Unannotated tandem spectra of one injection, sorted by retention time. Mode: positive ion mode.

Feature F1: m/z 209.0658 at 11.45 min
69.029 <61> | 77.038 <67>
79.053 <155> | 81.033 <999>
82.035 <72> | 83.049 <597>
91.055 <331> | 92.056 <91>
93.071 <111> | 96.056 <66>
97.027 <202> | 105.070 <130>
107.050 <64> | 107.085 <110>
111.047 <325> | 115.057 <76>
116.058 <75> | 117.070 <316>
119.092 <94> | 121.067 <114>
125.023 <370> | 127.043 <127>
135.078 <234> | 145.066 <474>
147.085 <171> | 149.092 <61>
163.076 <150> | 173.080 <65>

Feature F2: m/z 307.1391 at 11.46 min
83.050 <721> | 84.053 <38>
91.054 <34> | 93.071 <40>
97.029 <32> | 105.071 <40>
107.086 <43> | 117.071 <24>
119.086 <40> | 121.065 <26>
121.102 <28> | 131.087 <42>
135.082 <39> | 145.067 <50>
147.081 <45> | 149.097 <999>
150.100 <105> | 159.083 <31>
159.117 <24> | 163.076 <36>
163.110 <24> | 183.118 <29>
191.072 <39> | 201.129 <35>
209.080 <22> | 229.125 <21>
247.134 <160> | 248.138 <27>

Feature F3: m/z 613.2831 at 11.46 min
83.050 <107> | 147.080 <25>
149.098 <117> | 191.072 <69>
209.082 <144> | 229.123 <51>
247.134 <999> | 248.137 <152>
265.145 <42> | 307.155 <158>
308.159 <22>

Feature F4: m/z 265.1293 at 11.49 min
69.032 <30> | 79.054 <38>
81.035 <218> | 83.050 <999>
84.050 <59> | 91.053 <73>
93.074 <68> | 95.096 <46>
97.037 <53> | 111.040 <40>
117.072 <48> | 119.083 <38>
123.082 <31> | 127.051 <55>
145.104 <32> | 149.098 <175>
150.100 <48> | 157.131 <29>
163.081 <28> | 167.067 <36>
173.054 <40>

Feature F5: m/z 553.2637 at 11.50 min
83.049 <639> | 84.053 <28>
147.081 <110> | 149.058 <39>
149.098 <148> | 150.099 <22>
191.071 <61> | 201.132 <23>
209.085 <99> | 229.122 <47>
247.135 <999> | 248.137 <200>
249.146 <26> | 265.148 <27>
307.159 <89> | 308.154 <21>

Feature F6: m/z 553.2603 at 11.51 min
83.049 <595> | 84.052 <49>
147.081 <91> | 149.059 <67>
149.096 <125> | 163.074 <20>
191.076 <57> | 209.082 <108>
229.125 <59> | 247.134 <999>
248.140 <170> | 265.145 <42>
307.159 <98>

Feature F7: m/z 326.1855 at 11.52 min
83.050 <737> | 84.054 <87>
93.070 <60> | 103.082 <32>
105.069 <44> | 107.087 <46>
119.084 <36> | 121.067 <49>
131.086 <33> | 133.064 <36>
135.083 <38> | 143.084 <33>
145.064 <32> | 147.079 <134>
149.097 <999> | 150.100 <201>
151.114 <170> | 159.080 <42>
159.114 <29> | 163.073 <42>
165.091 <56> | 183.118 <35>
191.074 <52> | 209.083 <71>
229.120 <42> | 247.136 <359>
248.137 <108> | 249.149 <94>

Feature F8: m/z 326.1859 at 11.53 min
83.049 <826> | 84.052 <124>
85.066 <85> | 105.069 <64>
107.084 <45> | 119.086 <44>
121.066 <46> | 121.104 <59>
131.087 <76> | 135.081 <41>
145.068 <58> | 147.082 <64>
149.098 <999> | 150.102 <302>
151.112 <266> | 159.115 <51>
163.072 <39> | 165.096 <47>
173.059 <49> | 187.071 <42>
191.077 <46> | 192.076 <40>
201.131 <47> | 209.080 <77>
229.125 <55> | 247.134 <345>
248.138 <259> | 249.146 <83>

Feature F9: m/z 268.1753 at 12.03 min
67.056 <80> | 79.055 <105>
81.071 <137> | 83.049 <999>
85.064 <186> | 91.054 <87>
93.073 <294> | 94.074 <75>
95.086 <106> | 97.067 <71>
105.073 <65> | 107.084 <463>
108.088 <52> | 109.099 <61>
111.046 <145> | 121.061 <89>
121.102 <176> | 131.090 <110>
132.090 <58> | 135.080 <179>
147.081 <57> | 147.119 <62>
149.098 <404> | 151.074 <67>
152.081 <72> | 153.089 <87>
167.110 <103> | 195.100 <145>

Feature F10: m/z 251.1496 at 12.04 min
67.056 <121> | 69.071 <46>
79.054 <156> | 81.071 <159>
83.049 <999> | 84.054 <71>
85.065 <95> | 91.054 <128>
93.070 <281> | 95.088 <89>
105.070 <150> | 107.048 <39>
107.086 <422> | 108.091 <51>
109.102 <46> | 111.044 <140>
111.081 <69> | 119.087 <108>
121.103 <213> | 131.086 <130>
133.097 <51> | 135.081 <94>
143.084 <40> | 145.099 <43>
147.083 <58> | 149.099 <190>
151.080 <61> | 159.087 <45>

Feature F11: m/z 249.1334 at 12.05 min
67.054 <77> | 79.055 <78>
81.070 <83> | 83.050 <999>
84.054 <39> | 91.056 <90>
93.071 <121> | 95.051 <53>
95.086 <63> | 97.029 <24>
105.069 <92> | 107.087 <113>
109.065 <37> | 109.101 <44>
111.045 <163> | 119.086 <105>
121.065 <37> | 121.101 <54>
131.087 <43> | 133.101 <28>
135.081 <23> | 137.096 <21>
147.080 <52> | 149.096 <103>
151.077 <51> | 175.077 <22>
193.091 <24>

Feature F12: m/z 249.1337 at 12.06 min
67.055 <56> | 79.054 <58>
81.070 <48> | 83.050 <999>
84.054 <50> | 91.054 <92>
93.071 <97> | 95.051 <46>
95.085 <68> | 105.071 <107>
107.086 <86> | 109.065 <45>
109.101 <26> | 111.045 <180>
119.087 <115> | 121.067 <49>
121.101 <32> | 131.088 <49>
133.099 <20> | 145.102 <22>
147.081 <74> | 149.098 <96>
151.077 <49> | 193.087 <31>

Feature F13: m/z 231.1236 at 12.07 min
79.055 <70> | 83.050 <999>
84.056 <73> | 91.054 <99>
95.088 <50> | 117.073 <83>
119.083 <156> | 129.071 <53>
131.088 <75> | 143.086 <65>
147.079 <174> | 157.116 <64>
171.114 <66> | 175.139 <49>
184.090 <66> | 185.133 <128>

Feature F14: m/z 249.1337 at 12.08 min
67.054 <53> | 79.055 <48>
81.071 <40> | 83.050 <999>
84.053 <40> | 91.055 <59>
93.071 <80> | 95.050 <38>
95.086 <46> | 105.071 <77>
107.086 <48> | 109.066 <37>
111.045 <178> | 119.086 <122>
121.066 <26> | 121.102 <24>
129.070 <23> | 131.087 <27>
143.086 <20> | 147.081 <72>
149.097 <83> | 151.077 <53>
175.076 <20> | 193.087 <20>

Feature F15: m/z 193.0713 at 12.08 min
65.064 <71> | 67.054 <668>
68.997 <64> | 69.034 <91>
77.038 <290> | 79.056 <487>
81.036 <116> | 81.071 <225>
83.052 <141> | 91.055 <999>
93.068 <252> | 95.050 <413>
95.082 <209> | 97.027 <65>
102.947 <70> | 105.070 <302>
107.054 <62> | 107.085 <126>
115.053 <71> | 116.060 <129>
117.068 <129> | 119.087 <372>
119.118 <82> | 123.079 <63>
129.079 <71> | 137.096 <62>
147.087 <111> | 157.078 <65>

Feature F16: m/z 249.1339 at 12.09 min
67.055 <65> | 79.055 <37>
81.070 <38> | 83.050 <999>
84.053 <47> | 91.055 <75>
93.071 <76> | 95.050 <59>
95.086 <42> | 105.070 <73>
107.086 <44> | 109.065 <32>
111.044 <187> | 119.086 <117>
121.065 <24> | 121.102 <24>
123.081 <27> | 131.087 <28>
133.101 <22> | 147.081 <89>
149.097 <70> | 151.078 <47>
175.077 <25> | 193.088 <22>

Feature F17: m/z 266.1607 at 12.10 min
67.054 <50> | 79.054 <40>
81.069 <32> | 83.050 <999>
84.052 <58> | 91.054 <43>
93.072 <72> | 95.050 <69>
95.088 <20> | 105.071 <79>
107.085 <34> | 109.066 <29>
111.045 <181> | 119.088 <69>
121.102 <31> | 131.085 <34>
133.100 <31> | 145.101 <25>
147.080 <101> | 149.098 <106>
151.076 <49> | 175.076 <39>
193.088 <39>

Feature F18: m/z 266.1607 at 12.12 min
67.056 <23> | 79.054 <35>
81.071 <33> | 83.049 <999>
84.053 <69> | 91.055 <43>
93.031 <21> | 93.071 <83>
95.050 <62> | 95.087 <31>
105.072 <43> | 107.086 <44>
109.065 <30> | 109.098 <21>
111.045 <166> | 119.086 <88>
121.066 <41> | 121.104 <39>
123.082 <41> | 129.070 <21>
133.107 <21> | 147.082 <143>
149.098 <87> | 151.077 <46>
165.089 <30> | 175.078 <44>
193.087 <44>

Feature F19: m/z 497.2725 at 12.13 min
83.050 <999> | 84.054 <67>
99.077 <37> | 107.083 <43>
111.049 <54> | 119.086 <65>
121.099 <109> | 123.085 <38>
147.081 <79> | 149.095 <226>
150.106 <46> | 151.084 <52>
175.075 <71> | 176.147 <38>
187.150 <38> | 189.124 <49>
193.086 <915> | 194.094 <56>
203.149 <82> | 211.098 <220>
212.103 <63> | 223.055 <33>
231.141 <239> | 232.148 <35>
249.147 <191> | 250.157 <34>
270.270 <28> | 402.897 <31>

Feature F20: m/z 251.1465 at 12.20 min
57.070 <43> | 65.039 <43>
67.053 <75> | 79.059 <75>
80.060 <44> | 83.049 <999>
84.055 <55> | 85.065 <153>
91.054 <123> | 93.072 <128>
95.051 <104> | 95.086 <58>
105.073 <206> | 107.084 <71>
109.063 <68> | 111.042 <197>
119.085 <184> | 121.065 <57>
131.084 <45> | 133.107 <49>
137.095 <62> | 145.099 <53>
147.082 <117> | 149.109 <54>
151.079 <109> | 151.111 <120>
156.108 <42> | 189.123 <46>

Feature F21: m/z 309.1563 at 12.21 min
81.034 <37> | 81.071 <45>
83.050 <46> | 83.084 <44>
85.065 <256> | 86.067 <46>
93.074 <38> | 105.073 <58>
109.066 <73> | 111.046 <43>
119.092 <140> | 121.062 <38>
121.097 <60> | 125.061 <44>
133.066 <45> | 136.110 <36>
143.085 <45> | 147.081 <120>
149.094 <113> | 151.080 <178>
151.112 <999> | 152.113 <91>
157.091 <48> | 161.094 <43>
177.092 <38> | 203.165 <46>
249.155 <117> | 251.158 <46>

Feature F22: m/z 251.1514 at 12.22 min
67.053 <102> | 79.054 <141>
81.069 <88> | 83.050 <999>
85.070 <116> | 91.055 <200>
92.059 <86> | 93.071 <85>
95.049 <142> | 95.087 <97>
105.073 <209> | 107.086 <178>
109.064 <198> | 111.045 <160>
118.074 <63> | 119.085 <225>
121.065 <111> | 129.091 <64>
131.088 <63> | 133.086 <74>
145.096 <57> | 147.084 <93>
149.056 <76> | 149.094 <142>
151.077 <157> | 151.114 <209>
152.118 <103> | 165.164 <69>

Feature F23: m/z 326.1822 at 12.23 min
83.051 <32> | 85.066 <220>
86.064 <24> | 93.070 <24>
97.025 <25> | 105.071 <62>
107.085 <24> | 109.062 <34>
119.088 <97> | 131.086 <37>
133.064 <37> | 137.096 <25>
147.081 <178> | 147.132 <24>
149.056 <32> | 149.102 <22>
151.079 <84> | 151.113 <999>
152.116 <97> | 165.095 <59>
191.105 <26> | 203.146 <56>
226.134 <30> | 231.137 <45>
249.150 <277> | 249.239 <24>
250.145 <54> | 251.167 <63>

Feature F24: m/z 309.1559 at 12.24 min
79.053 <23> | 81.035 <23>
81.070 <25> | 83.048 <35>
85.066 <201> | 91.053 <50>
93.068 <57> | 105.070 <44>
109.064 <67> | 119.087 <101>
127.039 <24> | 129.062 <26>
131.088 <33> | 137.099 <28>
143.087 <35> | 145.101 <28>
147.081 <188> | 147.127 <23>
151.081 <69> | 151.113 <999>
152.118 <101> | 161.137 <30>
165.087 <29> | 165.133 <29>
231.140 <32> | 249.153 <163>
250.156 <42> | 251.167 <33>

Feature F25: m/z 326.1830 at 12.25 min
83.051 <28> | 85.064 <201>
95.048 <22> | 105.071 <33>
119.086 <76> | 127.047 <21>
147.080 <93> | 149.062 <36>
149.092 <23> | 151.078 <31>
151.113 <999> | 152.117 <101>
165.093 <90> | 175.073 <32>
185.135 <25> | 203.140 <32>
231.140 <48> | 249.152 <273>
250.155 <53> | 251.168 <44>

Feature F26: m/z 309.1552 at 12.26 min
81.070 <29> | 85.065 <130>
91.055 <45> | 93.069 <20>
105.070 <46> | 107.083 <40>
109.066 <72> | 119.085 <122>
131.088 <26> | 133.072 <28>
144.094 <21> | 145.097 <20>
147.080 <111> | 149.063 <25>
151.113 <999> | 152.115 <132>
165.098 <39> | 175.078 <36>
203.146 <46> | 249.151 <137>
250.205 <21>

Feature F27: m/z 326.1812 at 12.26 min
85.064 <180> | 105.069 <29>
109.065 <29> | 119.086 <116>
121.072 <25> | 123.117 <25>
133.066 <21> | 143.086 <23>
145.103 <38> | 147.082 <135>
149.060 <35> | 151.113 <999>
152.118 <167> | 165.096 <54>
173.097 <24> | 203.141 <25>
231.135 <74> | 249.150 <314>
250.156 <42> | 251.169 <46>

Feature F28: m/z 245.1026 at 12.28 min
65.035 <70> | 83.046 <97>
91.059 <57> | 117.075 <90>
119.147 <89> | 128.058 <93>
129.069 <157> | 149.101 <100>
156.091 <179> | 157.065 <52>
157.135 <54> | 158.074 <52>
159.082 <97> | 165.072 <57>
169.063 <94> | 169.102 <64>
171.078 <76> | 171.118 <235>
172.115 <92> | 184.091 <924>
185.061 <179> | 185.097 <270>
186.101 <113> | 199.113 <999>
200.117 <186> | 200.160 <93>
212.076 <89> | 227.105 <72>

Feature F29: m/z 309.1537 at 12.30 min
65.036 <44> | 81.068 <53>
85.071 <156> | 91.052 <87>
105.070 <77> | 107.046 <45>
107.085 <42> | 109.064 <91>
119.090 <99> | 123.116 <43>
129.078 <49> | 135.080 <63>
143.087 <62> | 147.085 <127>
148.080 <66> | 149.091 <86>
151.112 <999> | 152.115 <128>
161.131 <50> | 175.070 <75>
185.132 <52> | 203.147 <45>
231.148 <90> | 249.159 <110>
289.186 <52>

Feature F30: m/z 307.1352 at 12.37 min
83.049 <999> | 84.055 <61>
93.070 <79> | 105.072 <91>
107.058 <63> | 111.049 <53>
113.022 <95> | 119.086 <160>
128.062 <81> | 131.087 <64>
135.084 <69> | 135.114 <63>
137.101 <64> | 145.062 <106>
147.079 <54> | 148.093 <64>
149.094 <133> | 150.103 <52>
151.110 <102> | 155.089 <53>
159.093 <62> | 173.142 <62>
177.050 <68> | 183.110 <98>
191.069 <59> | 201.123 <84>
209.079 <64> | 247.136 <55>

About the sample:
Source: Eremophila homoplastica
Instrument: micrOTOF-Q II
This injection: setting: eremean; phylogenetic clade: h10; material: leaf extract
Data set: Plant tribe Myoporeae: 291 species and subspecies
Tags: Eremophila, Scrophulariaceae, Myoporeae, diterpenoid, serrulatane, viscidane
